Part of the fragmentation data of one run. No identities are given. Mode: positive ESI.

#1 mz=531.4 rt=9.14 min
123.1	199
135.0	224
139.1	239
156.1	293
207.1	253
259.0	199
329.3	234
359.5	209
360.8	263
367.2	199
471.3	214
473.4	219
483.4	308
499.4	333
528.4	219
529.0	209
529.4	209
531.4	999

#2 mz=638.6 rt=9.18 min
118.8	216
123.1	387
134.1	232
171.1	273
177.2	220
195.2	677
198.4	253
253.2	220
257.2	375
295.2	285
297.2	599
298.2	273
322.2	232
356.3	351
592.8	220
635.5	253
636.5	224
638.5	999

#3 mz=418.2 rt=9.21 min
60.4	133
93.1	133
119.1	135
145.0	149
156.0	160
161.1	130
177.2	135
191.1	157
289.1	222
289.7	127
293.1	133
315.2	615
316.2	171
333.2	187
341.2	999
342.2	609
418.3	173
418.4	176

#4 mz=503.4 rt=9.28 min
109.1	190
191.0	225
261.0	280
301.2	240
302.9	220
347.0	245
351.0	230
371.3	260
376.2	195
435.3	195
440.3	220
459.4	225
464.5	300
487.4	245
488.4	255
501.3	195
501.4	305
503.3	999

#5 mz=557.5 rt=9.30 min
60.1	235
159.4	225
166.1	267
217.9	225
227.0	295
240.9	446
255.1	206
284.3	999
285.3	305
286.3	206
288.9	225
322.9	249
337.6	244
352.8	206
428.8	206
443.9	216
514.2	244
557.4	741

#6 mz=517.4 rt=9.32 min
52.9	177
97.1	177
108.9	159
159.0	191
174.9	177
176.9	188
254.3	177
322.9	195
382.8	191
408.3	166
447.4	234
485.3	166
486.3	177
487.2	166
514.4	238
515.5	170
517.3	166
517.4	999

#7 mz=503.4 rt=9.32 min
105.0	161
184.1	151
189.3	154
214.1	154
215.0	151
220.9	151
235.7	182
238.9	172
254.9	151
300.9	214
322.9	322
324.9	154
371.2	291
392.9	158
463.3	186
501.4	442
503.3	999
503.5	165

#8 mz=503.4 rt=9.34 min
50.7	314
103.0	226
136.1	250
174.1	261
185.0	308
218.9	244
300.9	226
301.9	250
302.9	238
302.9	273
317.2	244
347.1	256
359.2	232
370.9	256
485.3	302
501.3	616
501.4	256
503.3	999

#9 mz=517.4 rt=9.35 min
116.1	169
125.1	152
237.1	165
291.2	161
293.7	190
295.0	229
299.6	152
382.8	195
423.8	224
425.5	165
449.2	195
471.2	174
480.0	199
485.3	212
493.8	212
515.4	241
517.4	999
517.5	216

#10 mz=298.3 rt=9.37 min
93.1	290
95.1	160
102.1	169
107.1	199
122.1	234
123.1	203
123.1	260
135.1	307
140.9	216
159.2	238
172.0	169
197.1	177
271.9	208
280.3	182
281.3	264
296.3	195
298.2	225
298.3	999

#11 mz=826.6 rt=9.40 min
47.0	110
59.6	106
100.4	120
131.1	140
143.5	122
157.0	129
175.1	115
184.1	999
185.1	138
203.1	110
203.2	106
264.9	113
359.3	166
501.4	110
542.3	136
629.5	117
657.6	134
826.5	256

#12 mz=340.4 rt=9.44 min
116.1	100
130.1	90
157.7	14
168.1	105
173.2	102
181.4	74
209.6	114
223.8	107
234.5	69
270.3	97
302.3	59
316.7	93
317.9	40
338.3	97
340.4	999
340.4	197
340.5	29
340.6	29

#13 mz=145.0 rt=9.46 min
45.6	180
52.7	97
100.1	111
104.0	881
105.0	243
106.0	312
122.0	333
124.0	333
131.1	305
132.0	715
132.1	534
134.0	999
134.2	257
135.0	125

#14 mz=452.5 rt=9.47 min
91.0	65
187.0	58
228.3	91
242.3	109
270.3	48
279.2	52
285.2	48
316.2	56
316.2	65
319.3	52
321.8	57
322.9	48
323.8	53
369.2	59
429.2	53
452.3	83
452.5	999
452.7	54

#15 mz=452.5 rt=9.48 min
52.8	59
123.2	65
204.0	64
221.1	51
239.1	96
242.3	150
243.3	52
256.3	121
265.2	60
271.3	69
272.0	65
333.3	54
362.9	51
391.3	55
438.5	49
450.3	57
452.5	999
452.6	52

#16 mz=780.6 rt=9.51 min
175.5	92
184.1	999
185.1	126
186.1	82
199.0	79
291.4	73
294.9	69
358.3	87
413.3	68
413.3	74
466.8	115
563.8	97
585.4	77
652.7	84
710.4	73
777.6	82
780.5	126
780.6	136

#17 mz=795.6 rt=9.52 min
46.9	63
76.4	70
92.6	76
105.4	74
121.8	76
150.9	62
184.1	999
199.0	63
341.3	62
419.3	78
441.3	128
457.3	66
732.5	88
732.5	82
733.5	63
791.6	111
795.4	79
795.5	70

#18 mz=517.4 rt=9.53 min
111.1	117
134.7	137
174.9	131
245.1	123
289.3	126
313.5	151
321.2	111
360.8	128
419.5	123
449.2	140
451.3	111
499.3	146
514.5	177
515.5	325
517.1	134
517.4	999
517.5	148
517.6	123

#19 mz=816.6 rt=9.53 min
135.0	485
171.2	599
184.1	999
271.0	514
316.1	533
345.2	542
359.3	428
477.9	428
496.3	428
519.3	438
547.3	476
570.9	438
630.5	447
743.6	466
757.5	980
758.5	580
813.5	485
816.6	666

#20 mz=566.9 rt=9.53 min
71.7	217
109.1	226
144.3	201
159.0	519
227.0	999
240.9	222
268.3	222
282.3	247
311.3	234
322.9	192
328.9	238
344.8	196
390.9	301
463.3	205
502.4	247
563.3	205
564.8	242
566.6	205

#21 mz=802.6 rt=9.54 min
128.3	340
133.0	363
184.1	795
359.0	348
361.1	379
391.3	348
422.4	409
423.4	356
452.5	840
487.2	431
522.6	356
620.5	394
630.5	379
743.5	999
744.5	431
745.5	394
800.6	598
802.5	749

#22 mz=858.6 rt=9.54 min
159.0	169
184.1	183
313.1	236
363.0	179
441.3	172
522.6	999
522.6	246
523.6	475
579.6	229
590.2	183
621.8	186
710.3	169
790.6	580
790.7	236
791.6	250
791.6	229
856.7	179
858.7	190

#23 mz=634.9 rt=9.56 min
109.0	279
121.1	346
138.1	307
147.1	268
159.0	497
202.1	301
227.0	999
228.0	262
245.2	268
284.2	407
336.2	301
380.3	285
391.4	279
454.8	273
547.2	329
598.9	324
631.5	324
633.1	285

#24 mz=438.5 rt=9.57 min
113.7	143
181.1	157
207.3	109
222.9	120
234.9	101
244.9	131
249.2	81
249.2	90
256.9	109
266.3	109
315.2	120
346.6	92
361.3	112
380.3	109
380.4	101
394.5	87
438.2	84
438.5	999

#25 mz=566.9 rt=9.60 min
46.9	121
104.1	142
110.6	124
159.0	248
201.7	145
227.0	999
282.3	136
283.3	319
299.1	130
307.1	174
325.6	121
344.9	127
390.6	145
390.8	145
497.4	482
532.9	145
564.6	142
566.6	165

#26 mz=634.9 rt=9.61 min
52.6	157
64.4	171
195.2	171
207.1	146
227.0	999
228.0	178
265.1	209
273.2	171
278.2	167
282.2	143
374.3	167
461.4	164
497.4	139
500.8	157
506.8	202
528.8	153
587.3	167
633.1	150

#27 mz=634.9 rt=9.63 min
157.1	149
159.0	155
227.0	999
252.2	133
324.2	139
353.2	155
390.8	142
438.8	136
458.8	188
467.8	133
483.8	142
485.4	223
498.4	129
520.6	158
533.5	136
544.4	139
590.4	133
634.7	213

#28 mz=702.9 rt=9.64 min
88.5	295
103.1	440
119.1	251
159.0	478
160.0	251
167.1	276
227.0	855
228.0	258
303.1	358
343.9	302
362.9	999
497.4	352
535.6	270
550.2	339
567.8	302
683.5	276
699.0	258
700.0	308

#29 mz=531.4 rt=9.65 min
52.5	237
105.0	200
130.8	223
135.0	205
140.2	283
148.0	195
154.0	223
294.9	205
306.9	270
312.8	190
329.2	195
351.9	190
395.5	441
471.4	228
527.8	214
529.4	200
531.4	999
531.4	195

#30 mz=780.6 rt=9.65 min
184.1	999
196.1	161
287.1	172
288.9	138
305.2	212
390.9	141
480.9	164
523.6	184
578.8	164
596.9	138
605.4	144
625.2	155
723.5	141
776.6	307
777.6	373
778.6	198
780.6	190
780.6	178

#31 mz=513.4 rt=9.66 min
107.0	505
188.8	447
243.0	447
310.9	540
350.8	599
364.8	999
382.8	717
420.9	470
421.3	552
422.8	470
439.5	576
474.1	505
485.3	435
486.8	540
509.6	494
510.4	564
510.4	470
511.6	705

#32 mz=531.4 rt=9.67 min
140.1	169
150.3	242
227.0	218
342.3	173
343.9	222
354.3	177
359.4	218
381.8	161
402.8	189
424.3	169
426.2	226
463.2	169
465.3	181
487.4	326
487.4	177
528.6	177
529.2	177
531.4	999

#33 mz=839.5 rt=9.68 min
184.1	433
197.1	273
393.4	280
431.0	313
566.9	639
634.9	400
694.2	313
742.2	280
744.7	293
752.8	546
756.2	300
771.5	999
772.5	553
773.2	300
773.5	273
774.6	320
775.5	273
836.1	293

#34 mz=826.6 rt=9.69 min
83.3	253
100.3	258
126.1	281
146.7	241
150.7	247
184.1	999
185.1	561
301.2	230
375.9	241
391.3	275
455.3	337
456.3	797
459.3	241
465.4	230
670.8	241
688.5	236
789.5	236
826.6	370

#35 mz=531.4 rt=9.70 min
112.9	208
151.2	196
228.0	196
241.9	264
259.2	204
262.9	221
278.1	200
289.3	298
323.5	196
351.4	225
364.8	191
412.3	191
482.4	213
488.4	196
499.3	353
529.4	208
529.5	225
531.4	999

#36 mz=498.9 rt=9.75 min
47.4	251
50.8	217
129.0	251
159.0	999
159.1	232
160.0	261
172.1	270
227.0	685
227.1	236
265.1	227
322.9	222
322.9	319
343.3	212
466.3	208
496.3	285
496.6	386
497.3	236
497.4	217

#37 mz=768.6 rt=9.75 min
77.3	58
78.8	65
85.7	59
99.7	81
125.0	59
147.1	65
149.0	62
184.1	999
185.1	98
226.9	154
307.2	68
362.9	86
405.3	75
430.9	64
498.9	70
619.5	62
738.5	59
768.6	150

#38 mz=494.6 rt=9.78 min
153.6	185
159.0	759
172.1	194
214.1	208
245.9	208
270.3	240
288.9	231
294.1	227
343.8	222
344.9	204
348.2	190
353.1	199
357.1	435
360.9	217
371.2	194
491.6	208
492.5	301
494.6	999

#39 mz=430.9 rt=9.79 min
46.8	200
74.9	229
91.0	335
104.1	294
123.0	194
159.0	999
159.0	217
179.1	247
227.0	235
275.1	276
278.9	276
300.9	300
301.9	229
322.9	347
326.9	229
429.2	223
429.3	458
431.3	288

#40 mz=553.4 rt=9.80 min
53.1	80
131.0	80
139.1	97
216.9	97
226.3	82
254.3	85
264.0	85
282.3	221
359.1	84
365.3	82
390.9	82
464.5	150
478.2	87
497.3	999
498.3	366
499.3	106
551.4	85
551.6	108

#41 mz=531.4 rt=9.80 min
95.1	178
98.1	192
141.1	303
226.9	214
227.0	254
227.5	178
233.1	178
234.2	201
347.3	196
377.4	196
417.4	210
501.4	174
528.5	205
529.3	241
529.4	308
531.4	999
531.5	424
531.7	192

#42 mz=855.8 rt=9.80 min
172.6	433
184.1	495
184.1	530
185.1	477
390.4	433
418.3	495
466.5	999
467.5	486
467.8	460
499.5	424
577.5	539
608.8	469
615.6	416
744.8	416
791.6	734
791.6	424
852.6	486
855.7	477

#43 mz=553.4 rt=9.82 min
159.0	106
214.3	101
232.9	104
282.3	290
311.3	115
329.2	113
441.2	196
442.2	108
445.3	106
492.0	101
497.2	124
497.3	999
498.3	527
499.3	120
550.6	184
551.4	129
551.6	120
553.3	104

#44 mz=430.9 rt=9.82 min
61.5	218
65.5	253
80.7	333
115.0	321
116.4	316
129.1	241
133.3	218
141.0	304
159.0	999
227.0	431
278.9	195
300.9	207
301.9	258
304.9	190
311.3	402
322.9	293
329.1	207
429.3	390

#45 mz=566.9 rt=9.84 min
82.1	98
91.0	102
110.1	91
159.0	246
160.0	107
226.2	100
226.9	999
282.3	160
283.3	109
298.9	118
300.9	164
322.9	195
330.9	111
368.5	91
420.8	107
464.5	95
511.4	113
520.6	95

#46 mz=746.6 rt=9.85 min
72.7	120
135.0	123
184.1	999
226.9	284
271.0	130
291.2	123
437.8	123
466.5	110
545.3	143
548.8	118
586.2	110
601.5	118
603.5	181
607.2	120
652.3	113
660.7	148
685.5	113
710.4	163

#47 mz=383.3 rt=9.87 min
110.5	225
139.0	229
153.0	234
161.0	225
175.1	220
180.0	298
191.1	270
213.2	220
217.1	252
231.1	238
233.1	225
245.1	238
249.1	247
315.2	999
317.2	518
342.2	316
344.2	225
344.2	596

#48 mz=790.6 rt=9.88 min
47.1	235
170.8	202
184.1	999
227.0	356
405.3	211
455.3	244
467.5	220
581.3	220
581.8	211
607.5	436
607.7	230
612.8	225
636.2	206
682.8	220
731.5	802
732.5	366
733.5	253
790.6	249

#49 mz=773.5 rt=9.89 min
93.6	84
159.0	86
184.1	179
222.2	109
227.0	255
309.3	84
362.9	137
393.3	97
405.3	89
430.9	144
466.5	191
493.3	131
522.6	95
537.6	86
636.8	109
719.1	91
770.6	86
773.5	999

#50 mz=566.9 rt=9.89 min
71.9	224
105.7	214
159.0	429
203.0	219
227.0	999
227.0	178
227.9	214
240.3	228
282.3	306
283.3	192
295.4	196
298.9	214
300.9	269
312.3	178
322.9	192
390.8	338
390.9	401
510.6	224

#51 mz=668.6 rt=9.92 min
135.7	273
148.0	313
185.2	273
264.9	286
266.4	326
276.3	340
311.3	253
314.9	313
343.2	273
347.3	320
450.8	260
471.1	260
527.5	346
532.5	413
540.5	306
588.8	340
602.1	333
668.6	999

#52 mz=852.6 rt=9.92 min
184.1	306
405.3	205
406.3	215
418.1	205
446.9	239
466.5	999
468.5	220
490.3	239
586.3	291
671.8	215
692.8	249
718.7	225
738.8	272
751.8	210
760.8	650
762.8	263
852.6	435
852.6	244

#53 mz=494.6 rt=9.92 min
78.0	249
137.0	190
159.0	380
226.9	348
240.9	226
242.3	226
270.3	235
271.3	203
272.3	212
310.9	194
314.9	226
342.8	212
383.9	203
407.2	212
424.4	253
433.2	217
494.3	199
494.6	999

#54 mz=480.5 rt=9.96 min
93.1	144
123.9	137
129.0	133
141.0	144
208.9	133
230.9	198
267.1	167
285.3	163
313.4	148
322.9	148
343.1	148
347.2	182
398.9	144
413.2	186
450.4	148
454.8	137
478.5	304
480.5	999

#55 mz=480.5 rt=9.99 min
97.1	127
104.1	132
153.1	110
166.1	113
181.3	113
191.9	102
239.3	121
240.9	102
240.9	102
283.9	132
322.9	127
329.9	107
436.4	105
444.4	110
477.3	110
478.5	226
480.1	149
480.5	999

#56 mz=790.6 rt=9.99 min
92.2	304
159.0	331
183.5	317
183.8	304
184.1	999
231.0	297
391.3	479
419.3	425
561.4	985
591.8	391
610.4	358
670.3	344
731.5	358
731.6	364
732.6	520
734.5	493
788.6	317
790.6	310

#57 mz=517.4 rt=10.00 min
159.0	465
159.0	285
190.4	322
233.1	238
262.2	243
263.1	238
300.9	222
303.3	222
306.0	270
343.1	270
364.8	222
380.8	233
430.2	270
451.2	222
485.4	248
515.3	275
517.2	233
517.4	999

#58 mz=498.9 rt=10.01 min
89.1	178
135.1	209
159.0	999
159.0	221
160.0	230
186.2	217
188.1	187
227.0	947
236.0	204
301.9	217
305.1	182
322.9	209
340.9	200
406.9	174
409.0	195
441.2	174
496.3	187
497.4	174

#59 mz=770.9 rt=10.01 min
184.1	999
185.1	332
209.1	158
216.3	165
227.0	661
294.9	158
303.1	168
362.9	502
430.9	247
447.4	165
468.0	192
476.0	168
569.8	180
638.4	174
705.5	161
709.5	210
767.6	177
768.6	426

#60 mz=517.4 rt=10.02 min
95.1	225
107.0	272
130.0	202
159.0	211
226.9	235
240.1	211
253.1	258
321.3	206
322.9	319
353.3	202
385.2	220
424.8	225
475.9	211
485.3	272
515.4	244
517.4	999
517.4	267
517.6	324

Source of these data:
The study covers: Acropora yongei, Pocillopora damicornis, Bryopsis, Halimeda
Mass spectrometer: maXis
Study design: Laboratory experiment in which the coral Acropora yongei was placed in direct and indirect interaction with two algae species, another coral species, and cold temperature. The design tests how these interactions alter coral and algal metabolite profiles.
Method: maXis instrument
Title: coral-algae laboratory interaction experiments
